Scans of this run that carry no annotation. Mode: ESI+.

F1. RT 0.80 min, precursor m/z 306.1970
102.055 (8)
106.050 (7)
129.065 (26)
132.102 (38)
133.100 (7)
147.077 (98)
148.075 (13)
150.063 (7)
157.061 (13)
175.070 (90)
176.073 (10)
201.125 (20)
215.145 (7)
219.134 (100)
220.136 (12)
223.035 (7)
225.951 (7)
233.032 (7)
243.131 (6)
270.144 (11)
279.027 (8)
288.156 (31)

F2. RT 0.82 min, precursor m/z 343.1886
105.034 (39)
106.036 (4)
119.089 (4)
122.852 (6)
126.064 (5)
133.099 (5)
144.076 (5)
157.079 (5)
163.075 (100)
164.078 (18)
173.144 (6)
185.164 (7)
197.076 (5)
198.060 (5)
209.114 (5)
210.885 (5)
249.161 (5)
262.009 (5)
267.086 (6)
309.213 (5)
340.695 (6)
341.201 (5)

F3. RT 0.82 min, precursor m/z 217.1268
96.962 (63)
103.077 (83)
105.032 (70)
121.071 (77)
128.060 (70)
130.050 (67)
131.059 (83)
132.099 (73)
151.034 (67)
169.131 (63)
173.131 (67)
174.993 (63)
179.006 (77)
179.027 (63)
180.087 (83)
181.083 (83)
181.124 (70)
183.101 (70)
194.946 (77)
201.099 (70)
215.136 (73)
215.160 (100)

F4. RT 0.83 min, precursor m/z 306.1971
102.055 (11)
129.067 (21)
132.101 (29)
133.100 (5)
147.077 (90)
148.080 (9)
173.127 (9)
175.072 (100)
176.076 (11)
201.121 (10)
219.134 (78)
220.138 (14)
229.119 (10)
243.134 (5)
258.148 (5)
270.142 (9)
271.150 (4)
288.154 (34)
289.157 (5)

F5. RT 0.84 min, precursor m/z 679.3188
202.958 (5)
268.107 (5)
323.034 (4)
337.104 (44)
338.108 (7)
339.114 (4)
359.843 (4)
365.135 (100)
366.140 (25)
367.144 (4)
377.123 (5)
471.825 (5)
478.969 (5)
605.073 (5)
677.323 (4)

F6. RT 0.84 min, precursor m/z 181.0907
97.971 (45)
112.087 (66)
119.061 (52)
120.045 (45)
122.059 (61)
125.061 (45)
128.022 (50)
130.027 (75)
136.072 (45)
137.022 (45)
138.064 (100)
155.038 (48)
155.068 (45)
159.971 (43)
163.030 (48)
163.053 (43)
179.064 (52)
179.112 (48)

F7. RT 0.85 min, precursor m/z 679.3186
337.106 (62)
338.103 (14)
339.112 (6)
365.135 (100)
366.139 (44)
367.142 (7)

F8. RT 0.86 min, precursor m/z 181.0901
95.026 (56)
96.978 (82)
97.970 (38)
110.072 (59)
113.964 (49)
120.060 (77)
123.042 (59)
128.024 (51)
133.060 (51)
137.046 (51)
138.064 (85)
141.130 (59)
141.957 (100)
147.041 (56)
151.041 (49)
162.102 (72)
163.063 (54)
164.942 (56)
165.062 (49)
165.091 (85)
171.031 (49)

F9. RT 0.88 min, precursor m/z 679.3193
337.104 (40)
338.102 (14)
339.112 (5)
365.136 (100)
366.140 (31)
367.141 (5)
515.133 (4)

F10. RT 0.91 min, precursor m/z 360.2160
105.034 (40)
106.041 (6)
133.102 (4)
163.076 (100)
164.079 (13)
228.123 (5)
257.092 (4)
347.201 (4)

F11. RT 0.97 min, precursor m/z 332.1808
105.034 (27)
106.036 (9)
149.059 (100)
150.061 (10)
151.063 (5)
157.088 (7)

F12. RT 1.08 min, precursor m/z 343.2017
105.033 (48)
129.068 (4)
136.079 (4)
163.075 (100)
164.078 (11)
165.077 (4)
199.040 (4)
221.121 (4)
225.109 (5)
227.082 (4)
227.106 (5)
229.095 (4)
231.102 (5)
269.088 (4)
270.139 (5)
283.130 (4)
284.098 (5)
326.014 (4)

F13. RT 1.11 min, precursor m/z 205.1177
115.054 (25)
117.055 (13)
118.067 (19)
119.070 (5)
130.064 (5)
132.081 (7)
133.046 (6)
135.026 (5)
140.053 (5)
141.059 (5)
142.062 (10)
143.073 (22)
144.079 (7)
146.060 (46)
147.064 (11)
159.093 (13)
170.059 (7)
183.020 (5)
185.011 (5)
188.071 (100)
189.075 (11)
190.075 (6)

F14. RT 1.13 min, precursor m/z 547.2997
105.034 (4)
115.057 (4)
118.065 (7)
132.079 (7)
142.066 (5)
144.081 (9)
146.061 (52)
159.091 (8)
163.075 (7)
170.059 (9)
188.071 (100)
189.072 (6)
205.098 (78)
206.101 (7)
207.110 (8)
301.124 (5)
337.106 (23)
338.103 (5)
377.103 (5)
463.677 (5)
525.251 (5)
537.983 (5)

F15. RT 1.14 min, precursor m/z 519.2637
115.053 (5)
117.064 (6)
118.064 (8)
130.064 (4)
133.085 (6)
142.068 (6)
144.079 (14)
145.083 (5)
146.060 (46)
147.062 (14)
159.092 (15)
160.095 (4)
181.100 (6)
188.070 (100)
189.071 (8)
205.097 (100)
206.098 (10)
207.104 (5)
269.003 (5)
483.186 (5)
498.980 (6)
507.492 (6)

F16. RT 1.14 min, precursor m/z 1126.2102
130.064 (7)
142.072 (6)
146.061 (15)
159.089 (15)
169.894 (7)
188.070 (87)
189.079 (21)
190.074 (7)
205.097 (100)
206.104 (21)
227.109 (6)
324.934 (7)
366.972 (6)
376.007 (8)
408.228 (7)
429.067 (7)
483.234 (7)
790.006 (17)
877.128 (7)
889.584 (7)
922.011 (66)
923.012 (16)

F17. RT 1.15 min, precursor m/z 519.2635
118.065 (26)
143.075 (6)
144.079 (14)
146.061 (43)
159.091 (7)
188.072 (80)
189.074 (8)
205.098 (100)
206.100 (17)
207.108 (5)
337.110 (9)
365.133 (7)

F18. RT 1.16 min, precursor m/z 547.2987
118.064 (11)
132.080 (7)
144.081 (9)
146.061 (25)
147.062 (4)
159.095 (6)
172.068 (5)
188.071 (71)
189.074 (22)
205.097 (100)
206.100 (15)
337.104 (13)
365.132 (5)
527.007 (5)

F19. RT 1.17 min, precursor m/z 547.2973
91.052 (4)
95.008 (5)
117.059 (7)
118.065 (11)
132.076 (4)
144.080 (26)
145.970 (5)
146.060 (55)
147.065 (7)
155.063 (5)
159.094 (10)
170.063 (4)
188.006 (4)
188.071 (86)
189.075 (14)
205.097 (100)
206.101 (28)
207.101 (8)
233.079 (5)
337.106 (24)
338.103 (9)
529.139 (5)

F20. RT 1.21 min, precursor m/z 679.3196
146.059 (5)
205.088 (5)
337.104 (42)
338.106 (18)
365.137 (100)
366.139 (29)
367.136 (5)
611.025 (5)

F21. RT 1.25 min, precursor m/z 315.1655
105.034 (50)
106.036 (9)
147.118 (5)
149.061 (100)
149.100 (4)
150.063 (12)
157.090 (6)
169.066 (5)
180.114 (4)
184.012 (4)
211.041 (5)
235.139 (4)
241.134 (5)
249.043 (4)
254.139 (5)
279.226 (4)
294.987 (4)
297.091 (5)
299.254 (5)
313.200 (4)

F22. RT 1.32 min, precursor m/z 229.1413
95.083 (7)
105.031 (8)
105.935 (7)
109.100 (7)
114.947 (7)
116.068 (9)
118.086 (36)
119.093 (10)
126.095 (7)
131.088 (7)
145.928 (7)
149.059 (22)
155.119 (7)
158.025 (9)
163.940 (7)
183.112 (100)
184.115 (21)
191.041 (7)
195.035 (7)
207.129 (8)
208.086 (8)
227.171 (14)

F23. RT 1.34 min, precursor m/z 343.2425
97.992 (5)
105.033 (60)
106.037 (6)
108.998 (4)
123.044 (4)
136.075 (8)
157.084 (4)
163.075 (100)
164.080 (20)
168.991 (4)
172.107 (5)
183.099 (98)
184.103 (6)
185.103 (5)
228.000 (4)
240.101 (4)
256.035 (4)
257.146 (5)
260.146 (5)
265.136 (5)
341.175 (5)
341.244 (5)

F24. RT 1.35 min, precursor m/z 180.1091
95.972 (25)
96.995 (24)
105.030 (20)
117.985 (24)
118.067 (27)
124.050 (22)
137.025 (26)
140.960 (27)
141.960 (37)
143.106 (85)
144.110 (25)
145.076 (25)
155.040 (22)
155.063 (23)
159.969 (25)
161.018 (24)
163.994 (23)
165.065 (29)
165.088 (25)
167.086 (27)
170.953 (24)
171.083 (100)

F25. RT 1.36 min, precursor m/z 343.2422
105.033 (28)
163.075 (69)
164.079 (9)
183.099 (100)
184.101 (10)

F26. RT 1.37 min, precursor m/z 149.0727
102.048 (18)
105.035 (100)
106.039 (18)
108.082 (22)
109.041 (19)
109.064 (19)
118.047 (19)
121.043 (22)
129.034 (19)
130.050 (17)
132.005 (40)
132.048 (18)
133.063 (18)
138.060 (30)

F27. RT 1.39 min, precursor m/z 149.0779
101.035 (21)
103.055 (28)
105.034 (100)
106.038 (16)
107.039 (26)
118.045 (52)
127.054 (26)
130.050 (26)
132.002 (24)
132.023 (23)
132.041 (20)
137.029 (22)
137.055 (27)

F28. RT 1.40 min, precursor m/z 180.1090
100.040 (49)
109.101 (38)
115.011 (49)
118.047 (56)
121.060 (35)
125.094 (42)
127.050 (51)
140.046 (45)
141.958 (40)
143.107 (87)
155.102 (45)
159.969 (100)
160.041 (40)
162.082 (42)
165.083 (42)
168.090 (38)
171.084 (80)
177.040 (53)
178.072 (40)

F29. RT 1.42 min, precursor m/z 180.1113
123.044 (47)
124.057 (34)
141.955 (54)
143.106 (100)
143.995 (33)
153.088 (27)
159.969 (34)
163.137 (30)
165.083 (30)
171.084 (34)
177.983 (30)

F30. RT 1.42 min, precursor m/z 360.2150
105.034 (29)
116.032 (5)
127.001 (5)
128.966 (5)
163.076 (100)
164.079 (12)
165.090 (5)
184.074 (5)
211.039 (5)
212.100 (4)
217.071 (4)
221.056 (5)
229.112 (4)
230.115 (10)
233.074 (4)
242.142 (4)
249.075 (4)
260.155 (4)
304.158 (4)
305.974 (5)
320.136 (4)
343.112 (5)

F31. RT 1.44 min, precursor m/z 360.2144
92.099 (5)
95.041 (6)
105.034 (41)
106.037 (4)
149.064 (5)
163.075 (100)
164.079 (14)
173.052 (4)
175.114 (4)
180.090 (4)
217.112 (5)
230.115 (7)
235.079 (4)
243.127 (4)
283.132 (5)
297.139 (5)
300.087 (4)
344.177 (6)

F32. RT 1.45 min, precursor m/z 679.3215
151.005 (5)
182.088 (4)
182.948 (4)
219.097 (5)
242.978 (4)
243.099 (6)
333.045 (4)
337.107 (61)
338.109 (23)
339.105 (7)
365.136 (100)
366.001 (4)
366.140 (24)
451.679 (4)
454.964 (4)
468.042 (4)
507.289 (5)
579.196 (5)
583.093 (5)

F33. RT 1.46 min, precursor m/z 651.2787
229.082 (4)
245.925 (4)
290.010 (5)
312.129 (4)
321.981 (5)
337.106 (100)
338.107 (18)
339.117 (11)
365.145 (9)
366.131 (6)
465.134 (4)
523.142 (4)
551.114 (4)
636.125 (5)

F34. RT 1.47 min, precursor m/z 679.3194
183.096 (4)
193.041 (4)
337.104 (53)
338.108 (16)
365.136 (100)
366.139 (28)
413.148 (5)
456.109 (4)
461.035 (5)
494.496 (5)
503.101 (5)
599.539 (5)
631.095 (4)

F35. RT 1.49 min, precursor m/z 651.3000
105.034 (6)
158.909 (8)
171.088 (7)
188.025 (6)
296.917 (6)
332.149 (5)
337.104 (100)
337.186 (6)
337.299 (6)
338.106 (36)
339.119 (11)
347.049 (6)
366.134 (5)
392.031 (7)
408.016 (6)
410.103 (8)
464.045 (8)
537.559 (7)
555.130 (5)
578.046 (4)
649.315 (5)

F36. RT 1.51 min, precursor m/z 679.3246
97.089 (4)
107.061 (4)
177.045 (4)
222.059 (5)
267.063 (5)
335.170 (4)
336.216 (4)
337.105 (71)
338.108 (15)
339.110 (7)
365.135 (100)
366.137 (36)
367.148 (6)
405.041 (5)
435.047 (4)
498.124 (5)
509.091 (4)
523.619 (4)
545.095 (4)
561.420 (5)
565.980 (4)
582.694 (5)

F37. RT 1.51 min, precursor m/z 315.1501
105.033 (29)
106.037 (5)
130.068 (6)
133.099 (5)
149.060 (100)
149.132 (5)
150.060 (18)
159.905 (5)
166.981 (5)
197.115 (5)
211.122 (8)
235.008 (6)
257.003 (5)
271.992 (5)
277.068 (6)
281.210 (6)
287.078 (5)
290.979 (6)
292.031 (6)
297.239 (5)
312.263 (6)
312.322 (5)

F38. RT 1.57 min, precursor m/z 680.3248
187.026 (5)
222.032 (5)
223.995 (5)
267.043 (5)
337.105 (40)
338.107 (15)
353.138 (5)
355.837 (5)
365.135 (100)
365.186 (5)
365.918 (5)
366.141 (26)
367.139 (7)
406.026 (4)
467.190 (4)
509.144 (5)
511.080 (4)
585.505 (5)
661.219 (4)

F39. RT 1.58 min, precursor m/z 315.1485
105.033 (63)
106.037 (6)
142.053 (6)
149.059 (100)
150.062 (26)
166.032 (7)
215.992 (7)
227.133 (7)
258.861 (6)
267.079 (7)
267.125 (6)
295.080 (6)
313.117 (8)
313.229 (6)
315.148 (6)

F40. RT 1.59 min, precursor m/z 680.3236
105.032 (6)
310.985 (4)
337.105 (49)
338.106 (16)
365.135 (100)
366.141 (16)
367.140 (9)
582.080 (4)

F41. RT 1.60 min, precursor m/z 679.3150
105.032 (7)
181.183 (6)
201.093 (5)
209.073 (6)
235.072 (6)
269.127 (6)
276.896 (6)
305.988 (5)
337.108 (54)
338.109 (26)
343.160 (6)
365.137 (100)
365.222 (5)
366.140 (26)
367.141 (12)
403.107 (5)
524.006 (6)
539.285 (6)
546.907 (5)
572.055 (6)
608.221 (6)
679.311 (6)

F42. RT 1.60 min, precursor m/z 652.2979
157.089 (5)
163.071 (5)
164.085 (6)
201.006 (4)
249.049 (5)
257.073 (5)
267.160 (4)
304.314 (5)
337.104 (100)
337.163 (4)
338.110 (22)
339.111 (11)
341.163 (5)
365.134 (5)
374.863 (4)
420.075 (5)
429.005 (5)
472.979 (5)
483.064 (5)
505.034 (7)
541.887 (5)

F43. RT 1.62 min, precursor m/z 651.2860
160.988 (4)
161.991 (5)
204.107 (5)
269.049 (4)
301.121 (4)
325.092 (4)
337.105 (100)
338.016 (5)
338.106 (21)
339.112 (18)
400.099 (5)
442.188 (4)
478.965 (5)
562.028 (4)

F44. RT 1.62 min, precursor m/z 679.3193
105.041 (5)
149.061 (5)
181.089 (5)
244.966 (5)
267.047 (4)
336.238 (5)
337.106 (59)
338.107 (24)
338.173 (5)
345.159 (4)
354.111 (5)
365.135 (100)
366.140 (30)
367.145 (7)
406.163 (5)
481.012 (4)
532.171 (5)
599.374 (5)

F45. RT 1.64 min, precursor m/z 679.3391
337.106 (33)
338.107 (11)
339.117 (5)
365.136 (100)
366.136 (11)
367.140 (4)
472.893 (4)

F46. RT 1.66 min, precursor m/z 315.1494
105.032 (32)
106.039 (6)
115.053 (5)
121.036 (4)
133.092 (4)
149.059 (100)
150.065 (12)
151.061 (4)
152.084 (4)
153.088 (6)
159.117 (4)
171.042 (4)
171.151 (4)
177.090 (4)
181.089 (4)
183.109 (6)
192.068 (5)
197.017 (5)
228.997 (4)
256.907 (4)
261.951 (5)
289.999 (4)

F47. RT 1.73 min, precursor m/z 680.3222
122.069 (5)
239.086 (6)
268.960 (5)
293.116 (5)
328.997 (5)
333.389 (5)
337.104 (83)
338.111 (15)
339.111 (5)
365.134 (100)
366.141 (28)
367.143 (6)
452.072 (6)
460.109 (5)
509.597 (5)
514.181 (5)
528.169 (6)
550.586 (5)
582.003 (5)
609.182 (5)
647.675 (5)
677.975 (6)

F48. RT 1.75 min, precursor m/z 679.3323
132.106 (4)
337.105 (67)
338.106 (9)
339.118 (5)
365.137 (100)
366.137 (20)
367.139 (8)
372.051 (4)

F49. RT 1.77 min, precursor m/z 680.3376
337.105 (69)
338.111 (13)
339.111 (5)
365.136 (100)
366.139 (25)
367.152 (5)

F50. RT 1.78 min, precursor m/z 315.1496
105.034 (79)
106.037 (6)
125.094 (8)
130.977 (6)
139.071 (7)
142.931 (7)
149.059 (100)
150.062 (13)
175.064 (7)
200.048 (6)
209.030 (6)
216.129 (7)
223.038 (5)
223.088 (7)
252.115 (6)
254.047 (6)
258.030 (6)
261.035 (5)
291.050 (6)
292.970 (6)
297.088 (6)
298.113 (6)

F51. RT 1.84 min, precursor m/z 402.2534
105.049 (7)
110.071 (40)
118.102 (8)
127.041 (9)
138.070 (9)
163.079 (8)
164.081 (9)
164.117 (14)
209.139 (42)
210.142 (28)
215.040 (8)
236.058 (8)
237.135 (100)
238.138 (40)
242.185 (8)
265.161 (12)
271.127 (8)
303.129 (8)
354.212 (8)
364.956 (10)
385.208 (12)
400.224 (8)

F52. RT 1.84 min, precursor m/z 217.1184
102.047 (5)
105.032 (15)
117.070 (6)
129.057 (5)
133.024 (4)
139.076 (4)
140.084 (4)
143.071 (8)
144.081 (100)
145.083 (17)
155.058 (4)
160.056 (5)
160.991 (5)
171.092 (5)
172.099 (5)
175.151 (4)
177.133 (6)
178.079 (5)
188.069 (8)
197.045 (5)
215.088 (7)
215.139 (5)

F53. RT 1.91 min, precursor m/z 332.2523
105.033 (29)
106.054 (5)
111.077 (5)
132.074 (5)
149.060 (100)
150.063 (14)
150.090 (5)
151.066 (5)
170.084 (5)
176.026 (5)
188.068 (5)
196.070 (5)
198.135 (6)
199.180 (16)
201.123 (9)
219.137 (7)
223.035 (5)
227.174 (18)
228.174 (8)
281.127 (5)
303.081 (5)
317.172 (5)

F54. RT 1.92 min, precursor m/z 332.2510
103.053 (7)
105.033 (21)
149.059 (100)
150.062 (34)
157.124 (7)
158.110 (8)
163.005 (8)
186.078 (8)
195.080 (9)
199.180 (40)
200.182 (7)
201.128 (17)
219.109 (8)
219.134 (12)
220.131 (7)
227.173 (24)
227.211 (8)
228.179 (7)
280.790 (7)
308.693 (7)
314.211 (13)
315.206 (13)

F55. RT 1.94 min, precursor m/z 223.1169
95.086 (43)
105.030 (52)
107.086 (50)
117.056 (52)
118.067 (54)
121.071 (43)
134.106 (41)
148.099 (41)
149.022 (46)
149.098 (50)
161.106 (41)
166.109 (48)
168.108 (43)
179.027 (46)
180.953 (59)
183.109 (48)
185.125 (50)
189.139 (46)
197.131 (100)
201.031 (52)
205.077 (43)
207.101 (43)

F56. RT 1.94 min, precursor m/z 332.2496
105.034 (38)
116.073 (7)
128.069 (7)
130.159 (9)
149.060 (100)
163.072 (7)
183.054 (9)
194.026 (8)
198.118 (7)
199.180 (12)
219.134 (9)
220.137 (13)
227.173 (12)
235.082 (8)
239.117 (9)
247.071 (9)
255.143 (8)
286.146 (7)
297.159 (8)
313.004 (7)
314.173 (10)
321.022 (8)

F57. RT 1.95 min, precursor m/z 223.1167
105.031 (31)
123.077 (33)
141.088 (33)
142.013 (37)
143.031 (33)
149.001 (40)
149.064 (36)
161.056 (34)
162.115 (39)
171.130 (36)
174.053 (34)
178.057 (34)
182.086 (33)
185.022 (39)
195.033 (36)
197.109 (100)
205.084 (40)
208.143 (36)
214.129 (36)
215.058 (39)
215.134 (34)
219.029 (36)

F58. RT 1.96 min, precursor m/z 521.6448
115.049 (29)
197.092 (32)
199.119 (42)
208.102 (25)
226.159 (100)
315.157 (27)
323.167 (30)
328.131 (25)
332.157 (27)
337.103 (34)
349.188 (29)
378.686 (53)
404.200 (56)
407.197 (40)
428.212 (31)
435.129 (24)
450.719 (23)
451.219 (27)
472.231 (27)
479.224 (29)
515.602 (68)
515.929 (49)

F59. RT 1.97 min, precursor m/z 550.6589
117.065 (50)
136.077 (38)
145.061 (40)
306.155 (44)
323.152 (49)
328.148 (36)
337.159 (44)
338.108 (37)
346.127 (41)
349.181 (58)
365.136 (42)
404.206 (41)
404.709 (41)
422.205 (100)
451.714 (42)
462.267 (56)
494.243 (62)
513.732 (45)
522.743 (59)
544.599 (59)
544.933 (40)
545.273 (50)

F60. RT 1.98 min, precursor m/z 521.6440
197.091 (39)
226.154 (100)
261.106 (30)
271.114 (29)
291.085 (37)
303.091 (34)
303.167 (31)
311.052 (29)
332.156 (41)
337.105 (40)
337.153 (35)
341.221 (36)
365.129 (54)
404.211 (45)
408.210 (47)
422.205 (45)
470.225 (61)
491.424 (41)
494.237 (36)
503.302 (30)
515.591 (41)
515.942 (40)

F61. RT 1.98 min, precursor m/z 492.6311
123.042 (20)
127.048 (18)
139.037 (16)
145.058 (20)
212.135 (16)
227.116 (16)
229.109 (16)
291.085 (86)
310.115 (14)
337.105 (16)
375.242 (16)
408.202 (17)
413.706 (16)
422.208 (100)
422.706 (15)
432.249 (17)
450.719 (24)
451.224 (20)
486.583 (38)
486.920 (18)
487.251 (39)
489.282 (30)

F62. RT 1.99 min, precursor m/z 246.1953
144.101 (4)
187.097 (100)
188.099 (14)

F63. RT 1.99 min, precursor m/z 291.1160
91.055 (5)
105.036 (4)
119.050 (7)
123.044 (55)
124.046 (10)
139.039 (100)
140.042 (8)
147.043 (14)
151.038 (6)
161.061 (5)
165.054 (23)
207.064 (16)
273.076 (6)

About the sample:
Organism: Homo sapiens
MS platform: maXis
Study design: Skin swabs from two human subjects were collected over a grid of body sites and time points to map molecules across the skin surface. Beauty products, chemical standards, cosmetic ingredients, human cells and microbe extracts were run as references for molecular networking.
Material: skin swab
Dataset: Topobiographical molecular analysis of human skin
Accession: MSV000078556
